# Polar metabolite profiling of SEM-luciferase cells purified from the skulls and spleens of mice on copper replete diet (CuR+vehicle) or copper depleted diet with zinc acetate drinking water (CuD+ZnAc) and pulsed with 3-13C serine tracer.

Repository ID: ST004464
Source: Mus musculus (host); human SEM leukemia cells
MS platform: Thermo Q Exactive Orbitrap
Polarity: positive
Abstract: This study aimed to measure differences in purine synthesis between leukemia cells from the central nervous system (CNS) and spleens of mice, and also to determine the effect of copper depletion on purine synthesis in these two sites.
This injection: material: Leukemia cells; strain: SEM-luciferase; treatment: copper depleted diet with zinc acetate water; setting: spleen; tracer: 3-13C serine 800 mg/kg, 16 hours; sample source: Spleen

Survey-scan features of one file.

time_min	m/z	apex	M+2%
10.33	260.178	1.1e5	-
10.33	416.326	8.2e4	-
10.34	175.071	5.9e5	-
10.34	214.226	4.1e5	-
10.34	210.059	3.8e5	-
10.34	551.934	3.6e5	-
10.34	119.085	2.1e5	-
10.34	158.044	1.9e5	-
10.34	627.914	1.6e5	-
10.34	184.081	1.3e5	-
10.34	165.113	1.3e5	-
10.34	340.071	1.3e5	-
10.34	205.080	1.2e5	-
10.34	167.081	1.1e5	-
10.34	292.104	1.1e5	-
10.34	411.091	1.1e5	-
10.34	148.096	1.0e5	-
10.34	283.181	8.9e4	-
10.34	167.033	8.8e4	-
10.34	212.126	7.8e4	-
10.34	357.198	7.5e4	-
10.36	507.930	4.2e5	-
10.36	350.055	2.6e5	-
10.36	567.935	2.3e5	-
10.36	273.029	2.1e5	-
10.36	305.038	1.7e5	-
10.36	508.020	1.5e5	-
10.36	180.065	1.3e5	-
10.36	268.959	1.2e5	-
10.36	160.096	1.1e5	-
10.36	353.308	1.1e5	-
10.36	146.153	1.0e5	-
10.36	432.362	9.9e4	-
10.36	249.054	9.8e4	-
10.36	140.070	9.6e4	-
10.36	222.146	9.4e4	-
10.36	299.150	9.3e4	-
10.36	356.151	9.0e4	-
10.36	244.148	8.6e4	-
10.36	208.095	8.5e4	-
